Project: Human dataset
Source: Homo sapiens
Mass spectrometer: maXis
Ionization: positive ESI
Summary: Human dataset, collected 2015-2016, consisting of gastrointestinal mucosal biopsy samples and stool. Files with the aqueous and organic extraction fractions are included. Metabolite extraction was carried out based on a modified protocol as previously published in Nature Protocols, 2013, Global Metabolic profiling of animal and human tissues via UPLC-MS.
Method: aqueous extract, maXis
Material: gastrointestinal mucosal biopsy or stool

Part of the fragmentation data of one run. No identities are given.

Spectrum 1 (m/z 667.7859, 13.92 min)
<peaks>
108.0856  2
380.7450  2
389.2466  2
409.2679  2
438.2834  3
447.2937  3
554.3661  2
563.3727  2
665.9457  2
667.7850  100
</peaks>

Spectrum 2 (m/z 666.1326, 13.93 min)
<peaks>
157.1018  58
438.2797  100
447.2906  73
495.3155  66
505.3331  94
621.4147  96
622.0234  73
663.4388  92
663.6902  57
664.4503  63
</peaks>

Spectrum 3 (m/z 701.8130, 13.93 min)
<peaks>
115.0775  10
419.2664  9
438.3163  10
447.2866  13
622.4338  9
682.4500  10
682.7820  13
699.9473  14
700.1993  12
701.8091  100
</peaks>

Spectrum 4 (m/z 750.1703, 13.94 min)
<peaks>
115.0760  12
175.1338  14
190.9092  9
233.1748  11
313.1924  10
460.2912  9
730.8258  9
747.7437  12
748.2402  9
750.1728  100
</peaks>

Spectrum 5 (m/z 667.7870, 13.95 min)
<peaks>
175.1342  2
380.2402  3
409.2606  3
438.2902  2
447.2908  3
467.3156  2
563.3721  2
622.0317  2
664.4625  2
667.7859  100
</peaks>

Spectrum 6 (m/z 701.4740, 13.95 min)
<peaks>
117.0880  7
175.1319  8
306.6954  10
389.2572  9
431.7744  8
563.3805  7
648.1324  8
682.4465  11
699.9537  9
701.4734  100
</peaks>

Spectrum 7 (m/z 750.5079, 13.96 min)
<peaks>
175.1308  8
302.7038  7
366.2225  7
391.2531  7
405.2491  8
504.8306  5
554.3726  7
747.1855  9
748.9254  5
750.5034  100
</peaks>

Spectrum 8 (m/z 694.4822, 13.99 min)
<peaks>
389.2547  66
431.2730  61
438.2892  52
460.8032  52
467.3008  53
489.3180  83
621.4126  60
667.4511  56
692.4505  100
692.7859  58
</peaks>

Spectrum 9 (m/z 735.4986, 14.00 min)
<peaks>
389.2496  14
593.3777  12
643.4404  12
651.4413  14
682.4645  14
683.1177  13
715.7270  13
731.8064  11
733.4907  16
735.4958  100
</peaks>

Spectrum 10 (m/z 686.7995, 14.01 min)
<peaks>
115.0791  8
186.1260  10
215.1409  10
369.2321  9
467.2931  8
619.4020  8
667.4585  12
668.1235  12
683.1254  8
686.8015  100
</peaks>

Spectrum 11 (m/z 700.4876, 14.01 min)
<peaks>
215.1420  92
402.2502  100
411.2651  81
438.2857  70
505.3269  74
511.3445  73
633.4285  72
643.4151  86
697.1329  85
697.4634  89
</peaks>

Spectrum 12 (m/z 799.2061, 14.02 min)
<peaks>
233.1715  13
416.7757  9
468.3040  11
505.3363  10
706.8471  10
710.2375  10
758.7332  12
795.5389  9
797.0876  11
799.2028  100
</peaks>

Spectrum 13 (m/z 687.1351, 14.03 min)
<peaks>
117.0911  5
158.1287  4
186.1206  4
409.2649  13
447.2870  4
467.3130  8
487.3207  4
667.4510  5
679.4612  5
687.1324  100
</peaks>

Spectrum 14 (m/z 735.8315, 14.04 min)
<peaks>
388.2200  5
416.7716  4
447.2975  4
478.3062  6
483.3064  6
496.8378  5
547.3559  4
679.4591  5
709.4874  4
735.8291  100
</peaks>

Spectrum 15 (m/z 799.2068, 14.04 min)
<peaks>
117.0917  12
177.1097  11
380.7432  12
438.2748  12
503.3109  10
561.3404  12
563.3774  11
745.8224  10
795.5256  11
799.2097  100
</peaks>

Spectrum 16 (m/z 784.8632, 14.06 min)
<peaks>
117.0905  11
417.2500  9
447.2929  16
486.2640  13
501.5583  9
523.3079  10
598.6274  9
726.8173  10
744.2509  10
784.8683  100
</peaks>

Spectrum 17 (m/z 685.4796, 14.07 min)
<peaks>
115.0725  63
117.0878  77
175.1321  82
322.1916  67
380.2409  76
409.2624  84
438.2887  63
505.3287  67
682.7927  73
683.1205  100
</peaks>

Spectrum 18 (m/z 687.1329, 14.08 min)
<peaks>
157.1000  4
380.2455  4
389.2472  3
409.2656  2
438.2941  3
447.2906  2
467.3041  2
525.3566  3
679.4503  2
687.1315  100
</peaks>

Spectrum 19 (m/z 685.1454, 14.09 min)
<peaks>
215.1438  70
371.2393  44
380.2451  81
389.2531  48
447.2940  100
467.3094  45
496.3297  44
525.3448  55
682.4451  51
682.7898  71
</peaks>

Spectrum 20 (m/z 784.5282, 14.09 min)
<peaks>
115.0775  9
117.0896  10
148.0090  8
331.2011  10
468.8166  12
504.3479  9
525.3359  10
726.1541  9
731.1544  9
784.5273  100
</peaks>

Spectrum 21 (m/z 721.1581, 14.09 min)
<peaks>
117.0899  18
389.2554  15
497.3331  13
505.3400  13
667.4454  14
667.7928  22
697.7778  13
701.8120  18
718.2155  13
721.1544  100
</peaks>

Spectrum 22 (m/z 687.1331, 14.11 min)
<peaks>
117.0914  3
351.2177  4
380.2438  2
438.2859  4
447.2911  3
505.3284  2
506.3442  2
563.3755  3
621.4156  3
687.1321  100
</peaks>

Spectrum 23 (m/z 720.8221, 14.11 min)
<peaks>
175.1336  11
433.2661  14
438.2957  10
438.7875  12
467.2972  11
667.4423  9
667.7944  15
668.1158  11
717.4834  12
720.8226  100
</peaks>

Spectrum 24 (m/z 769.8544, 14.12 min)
<peaks>
409.2617  12
447.2869  9
467.3036  9
505.3335  9
529.3212  8
563.3690  23
679.4319  9
679.4631  8
767.5026  10
769.8521  100
</peaks>

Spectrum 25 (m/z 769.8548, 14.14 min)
<peaks>
117.0902  4
215.1457  7
247.1586  5
424.7633  5
482.3223  5
663.7818  4
764.1124  5
767.4697  4
768.2230  4
769.8521  100
</peaks>

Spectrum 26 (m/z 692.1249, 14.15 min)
<peaks>
117.0961  78
190.8981  88
433.2709  73
438.8085  100
447.2896  63
460.3025  97
689.4679  65
689.9770  66
690.4614  77
692.1306  74
</peaks>

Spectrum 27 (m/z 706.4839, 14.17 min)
<peaks>
137.1072  25
157.1204  19
175.1342  28
433.2730  25
438.2753  20
505.3437  28
687.4691  22
687.8438  21
704.1957  23
706.4772  100
</peaks>

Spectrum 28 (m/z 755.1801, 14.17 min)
<peaks>
117.0913  20
157.1178  11
175.1318  10
313.1987  11
366.2340  9
576.3811  11
701.8010  18
702.1365  10
751.8742  10
755.1747  100
</peaks>

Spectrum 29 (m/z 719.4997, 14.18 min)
<peaks>
233.1720  50
489.8192  67
517.3521  61
576.3773  60
607.4114  51
677.4547  52
716.4682  73
716.8205  94
717.1505  69
717.4960  100
</peaks>

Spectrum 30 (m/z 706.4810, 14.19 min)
<peaks>
117.0885  6
175.1300  9
438.2723  10
438.3010  6
679.4398  8
686.8000  6
703.7172  7
703.9562  7
704.2161  10
706.4771  100
</peaks>

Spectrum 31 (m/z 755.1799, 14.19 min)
<peaks>
175.1291  9
186.1201  11
206.1440  10
525.3431  8
702.1175  10
714.4711  10
720.8101  10
727.1557  11
735.2927  8
755.1810  100
</peaks>

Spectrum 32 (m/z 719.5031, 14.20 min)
<peaks>
409.2581  92
460.2913  63
489.3223  57
505.3260  73
583.3664  75
716.1223  100
716.8103  85
717.4613  68
717.8104  65
717.9877  68
</peaks>

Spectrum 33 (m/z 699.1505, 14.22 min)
<peaks>
175.1336  44
313.1943  49
342.2151  62
371.2394  49
409.2699  46
438.2825  100
458.8002  48
505.3247  56
525.3502  51
696.8002  78
</peaks>

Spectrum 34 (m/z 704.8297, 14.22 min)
<peaks>
108.0864  47
233.1738  38
351.7195  39
409.2636  39
438.2741  40
621.4276  65
701.4807  38
701.8074  100
702.1455  44
702.4708  43
</peaks>

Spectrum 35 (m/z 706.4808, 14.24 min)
<peaks>
166.1274  4
175.1314  4
380.2443  6
389.2491  4
438.2854  7
438.8149  3
467.3053  4
703.7122  4
704.2059  3
706.4799  100
</peaks>

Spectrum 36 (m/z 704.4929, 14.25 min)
<peaks>
195.1450  83
409.7698  93
438.2843  74
438.7848  90
505.3350  100
525.3526  77
621.4250  93
679.4453  78
701.7870  90
702.1332  91
</peaks>

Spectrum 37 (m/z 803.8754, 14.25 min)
<peaks>
181.0872  15
447.2777  17
523.9957  17
525.3480  24
706.4741  15
754.8431  21
765.5266  23
791.5192  16
801.5452  20
803.8714  100
</peaks>

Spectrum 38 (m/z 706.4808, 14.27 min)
<peaks>
175.1328  3
313.1957  4
467.3033  5
496.3263  3
563.3729  3
679.4568  6
703.4520  3
703.9733  3
704.2126  4
706.4807  100
</peaks>

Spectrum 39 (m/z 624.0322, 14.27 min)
<peaks>
393.9678  2
413.9762  2
455.9881  2
475.9928  3
477.9879  6
540.0053  11
541.0092  1
558.0129  4
622.0288  100
624.0294  3
</peaks>

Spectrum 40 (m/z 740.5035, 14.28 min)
<peaks>
115.0734  11
233.1769  8
361.0444  9
393.1924  9
686.7925  10
687.1188  9
687.1606  9
687.4740  9
738.4833  13
740.5046  100
</peaks>

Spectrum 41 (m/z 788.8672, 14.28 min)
<peaks>
191.9030  17
244.1702  17
409.2488  17
541.3530  20
625.1011  16
679.1960  16
750.9892  19
784.3016  17
786.5258  16
788.8676  100
</peaks>

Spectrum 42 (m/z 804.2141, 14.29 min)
<peaks>
367.8947  11
504.3167  12
602.0067  13
728.9759  13
737.4905  17
750.8212  15
762.2783  15
763.5015  12
801.3052  13
804.2126  100
</peaks>

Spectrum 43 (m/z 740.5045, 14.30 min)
<peaks>
108.0856  7
360.2432  7
409.2707  7
489.3053  8
686.7991  9
687.1337  13
687.4570  14
736.8098  7
737.4833  8
740.5016  100
</peaks>

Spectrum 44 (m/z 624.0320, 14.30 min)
<peaks>
393.9692  2
413.9754  2
415.9673  2
455.9867  3
475.9923  3
477.9893  5
540.0047  11
558.0160  5
622.0282  100
624.0356  2
</peaks>

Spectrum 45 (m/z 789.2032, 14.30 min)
<peaks>
190.9008  12
389.2608  11
417.7269  10
467.2924  14
619.3970  11
666.2296  11
735.4868  13
751.4896  10
787.0406  15
789.2004  100
</peaks>

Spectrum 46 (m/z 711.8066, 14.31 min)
<peaks>
117.0953  94
210.1118  100
322.2083  78
339.1769  69
405.0804  68
467.3096  70
502.6064  69
583.9116  69
652.7677  67
687.1306  78
</peaks>

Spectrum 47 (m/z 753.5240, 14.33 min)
<peaks>
641.4255  32
706.8177  40
750.5074  52
750.8427  47
750.9711  33
751.1563  41
751.2393  32
751.3907  50
751.4926  100
751.8044  50
</peaks>

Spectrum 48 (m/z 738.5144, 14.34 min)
<peaks>
460.3064  46
467.3004  49
505.3398  45
686.7975  51
735.4748  64
735.5068  65
735.8294  90
736.1688  82
736.2640  65
736.4905  100
</peaks>

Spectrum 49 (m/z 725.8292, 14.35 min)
<peaks>
186.1220  11
371.2485  11
447.2837  12
496.8239  12
563.3788  22
667.7883  15
668.4405  15
706.1335  12
722.4796  11
725.8306  100
</peaks>

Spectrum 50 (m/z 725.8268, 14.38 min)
<peaks>
389.2563  5
409.2685  6
447.2962  5
467.2992  4
583.3807  5
622.4236  6
668.1267  5
706.1485  6
706.4759  4
725.8272  100
</peaks>

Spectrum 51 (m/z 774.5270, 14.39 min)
<peaks>
369.7180  11
389.2491  12
438.7793  12
467.2967  15
531.6957  10
721.1628  12
725.8244  12
733.4988  17
772.7628  14
774.5267  100
</peaks>

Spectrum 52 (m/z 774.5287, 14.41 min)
<peaks>
402.2575  7
447.2951  9
467.2967  9
496.8229  9
505.3452  10
538.3752  8
667.4374  12
725.7985  11
748.6880  8
774.5262  100
</peaks>

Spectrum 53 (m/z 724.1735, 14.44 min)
<peaks>
175.1314  57
313.1960  63
389.2520  71
409.2662  98
438.2895  57
467.3094  100
496.8207  50
554.3746  52
721.8267  63
722.4885  49
</peaks>

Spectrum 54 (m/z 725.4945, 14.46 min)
<peaks>
313.1921  5
351.2224  5
389.2548  5
409.2694  7
409.7636  4
447.2896  4
467.3057  5
467.8077  9
496.3270  4
725.4937  100
</peaks>

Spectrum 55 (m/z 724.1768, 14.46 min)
<peaks>
186.1246  62
380.2442  53
409.2684  88
467.8220  55
496.3281  100
496.8337  63
525.3378  56
563.3673  67
721.1459  68
721.4948  78
</peaks>

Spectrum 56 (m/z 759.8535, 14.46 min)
<peaks>
144.0780  15
393.9150  16
438.2734  16
512.6547  16
606.3999  22
706.1531  46
706.4322  23
706.8057  19
757.4937  19
759.8453  100
</peaks>

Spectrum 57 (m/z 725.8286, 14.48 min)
<peaks>
115.0769  3
409.7799  4
438.2914  6
447.2782  6
467.3094  5
496.8213  3
545.3614  3
621.4128  3
679.4528  4
725.8292  100
</peaks>

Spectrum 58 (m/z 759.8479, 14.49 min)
<peaks>
387.2271  8
491.3175  7
506.3256  8
671.4077  7
706.1348  18
706.4723  14
706.8248  12
707.1595  9
756.5723  7
759.8478  100
</peaks>

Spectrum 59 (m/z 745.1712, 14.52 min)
<peaks>
389.2509  22
438.2985  23
476.3029  18
695.2444  19
719.6248  20
725.8230  39
726.1772  21
729.2237  18
743.0010  34
745.1805  100
</peaks>

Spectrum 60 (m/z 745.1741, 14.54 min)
<peaks>
368.1853  9
495.3254  9
583.8785  11
710.4556  8
725.8250  9
726.1523  14
733.9070  9
741.5036  9
741.8996  13
745.1736  100
</peaks>
